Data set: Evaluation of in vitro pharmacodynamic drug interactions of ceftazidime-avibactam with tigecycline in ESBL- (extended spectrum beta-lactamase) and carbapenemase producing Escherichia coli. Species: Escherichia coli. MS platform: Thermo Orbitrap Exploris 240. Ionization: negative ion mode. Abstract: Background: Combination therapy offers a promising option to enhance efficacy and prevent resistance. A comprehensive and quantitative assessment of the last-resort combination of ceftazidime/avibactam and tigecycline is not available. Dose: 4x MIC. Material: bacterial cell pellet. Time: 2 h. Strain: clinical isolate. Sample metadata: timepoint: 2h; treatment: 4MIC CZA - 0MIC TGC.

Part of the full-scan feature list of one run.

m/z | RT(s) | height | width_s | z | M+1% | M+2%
642.9799 | 547 | 6.0e4 | 5 | - | - | -
201.0203 | 547 | 5.7e4 | 6 | - | - | -
85.0296 | 548 | 3.6e5 | 4 | - | - | -
367.0891 | 548 | 2.1e5 | 3 | - | - | -
303.0339 | 548 | 1.2e5 | 6 | - | - | -
660.4606 | 548 | 7.4e4 | 8 | - | - | -
415.3071 | 548 | 6.0e4 | 5 | - | - | -
375.9858 | 548 | 5.7e4 | 4 | - | - | -
221.0308 | 548 | 2.4e6 | 6 | 1 | 5 | 8
307.0676 | 548 | 3.3e5 | 4 | - | - | -
222.0304 | 548 | 2.4e5 | 6 | 1 | 18 | -
453.1258 | 548 | 1.0e5 | 3 | - | - | -
361.0553 | 548 | 8.9e4 | 3 | - | - | -
236.1054 | 548 | 7.1e4 | 6 | - | - | -
167.0328 | 548 | 6.6e4 | 3 | - | - | -
61.0181 | 549 | 2.3e6 | 8 | - | - | -
323.0445 | 549 | 3.0e5 | 5 | - | - | -
493.0844 | 549 | 1.0e5 | 3 | - | - | -
388.0743 | 549 | 9.8e4 | 4 | - | - | -
251.0593 | 549 | 9.1e4 | 11 | - | - | -
240.9697 | 549 | 5.9e4 | 35 | - | - | -
141.0213 | 550 | 4.0e5 | 3 | - | - | -
235.9738 | 550 | 1.3e5 | 118 | - | - | -
425.0584 | 550 | 5.7e4 | 5 | - | - | -
368.0740 | 551 | 6.6e4 | 10 | - | - | -
61.0181 | 552 | 2.2e6 | 2 | - | - | -
204.0675 | 552 | 4.3e5 | 9 | - | - | -
141.0404 | 552 | 2.0e5 | 4 | - | - | -
121.0886 | 552 | 8.4e4 | 135 | - | - | -
122.0645 | 552 | 7.8e5 | 9 | - | - | -
286.0706 | 552 | 8.0e4 | 9 | - | - | -
136.8633 | 552 | 7.7e4 | 5 | - | - | -
156.9910 | 553 | 6.2e5 | 11 | - | - | -
116.9726 | 553 | 2.7e5 | 18 | - | - | -
129.9759 | 553 | 1.4e5 | 11 | - | - | -
190.0519 | 553 | 7.0e4 | 7 | - | - | -
91.0302 | 553 | 5.6e4 | 12 | - | - | -
207.0421 | 555 | 5.9e5 | 11 | - | - | -
83.0251 | 555 | 5.6e5 | 18 | - | - | -
320.0477 | 555 | 6.2e4 | 31 | - | - | -
76.0315 | 555 | 6.6e4 | 11 | - | - | -
121.0611 | 555 | 6.2e4 | 9 | - | - | -
73.0295 | 556 | 3.3e5 | 4 | - | - | -
156.9910 | 557 | 7.0e5 | 7 | - | - | -
355.1881 | 557 | 6.9e4 | 13 | - | - | -
141.0148 | 557 | 4.8e5 | 4 | - | - | -
293.0287 | 557 | 6.9e4 | 28 | - | - | -
168.0028 | 557 | 5.7e4 | 12 | - | - | -
61.0181 | 558 | 2.1e6 | 8 | - | - | -
141.0136 | 558 | 1.9e5 | 8 | - | - | -
121.9442 | 559 | 7.7e4 | 51 | - | - | -
61.0181 | 560 | 2.0e6 | 2 | - | - | -
217.0031 | 562 | 6.8e5 | 177 | - | - | -
61.0181 | 562 | 2.1e6 | 3 | - | - | -
162.9400 | 563 | 6.0e4 | 26 | - | - | -
134.8650 | 563 | 2.5e5 | 132 | - | - | -
119.9471 | 563 | 2.0e5 | 32 | - | - | -
136.8634 | 563 | 1.1e5 | 36 | - | - | -
75.0088 | 563 | 8.7e4 | 176 | - | - | -
215.0330 | 563 | 6.1e4 | 31 | - | - | -
61.0182 | 564 | 2.0e6 | 2 | - | - | -
201.0257 | 564 | 8.4e5 | 176 | - | - | -
156.9910 | 564 | 7.2e5 | 8 | - | - | -
85.9997 | 564 | 8.5e4 | 160 | - | - | -
148.9704 | 565 | 6.1e4 | 24 | - | - | -
132.8680 | 565 | 4.0e5 | 19 | - | - | -
125.9005 | 565 | 7.7e4 | 254 | - | - | -
123.9022 | 566 | 1.8e5 | 182 | - | - | -
203.0232 | 567 | 1.2e5 | 172 | - | - | -
140.9944 | 568 | 7.5e4 | 9 | - | - | -
61.0182 | 568 | 2.1e6 | 3 | - | - | -
73.0295 | 568 | 3.7e5 | 3 | - | - | -
156.9910 | 570 | 7.3e5 | 8 | - | - | -
61.0182 | 572 | 2.0e6 | 2 | - | - | -
116.9726 | 572 | 1.3e5 | 19 | - | - | -
234.9759 | 572 | 8.1e4 | 109 | - | - | -
91.0302 | 572 | 7.7e4 | 19 | - | - | -
61.0181 | 573 | 2.0e6 | 4 | - | - | -
282.2520 | 573 | 1.1e5 | 180 | - | - | -
202.0264 | 573 | 1.1e5 | 175 | - | - | -
156.9910 | 574 | 6.9e5 | 3 | - | - | -
61.0181 | 575 | 2.0e6 | 3 | - | - | -
180.9237 | 575 | 1.2e5 | 72 | - | - | -
344.0407 | 576 | 9.6e4 | 4 | - | - | -
179.0383 | 577 | 1.2e5 | 6 | - | - | -
60.0201 | 578 | 6.0e4 | 6 | - | - | -
187.0977 | 578 | 4.8e5 | 6 | 1 | 9 | -
73.0295 | 579 | 3.7e5 | 13 | - | - | -
61.0205 | 579 | 6.2e4 | 11 | - | - | -
106.0412 | 580 | 1.9e5 | 4 | - | - | -
91.0302 | 580 | 7.7e4 | 6 | - | - | -
61.0209 | 580 | 5.7e4 | 3 | - | - | -
89.0245 | 582 | 3.9e5 | 4 | - | - | -
83.0251 | 582 | 3.5e5 | 44 | - | - | -
61.0181 | 582 | 2.1e6 | 6 | - | - | -
156.9910 | 582 | 7.0e5 | 5 | - | - | -
132.8680 | 582 | 3.8e5 | 3 | - | - | -
73.0295 | 583 | 3.6e5 | 5 | - | - | -
61.0182 | 585 | 2.0e6 | 3 | - | - | -
155.0019 | 585 | 3.2e5 | 7 | - | - | -
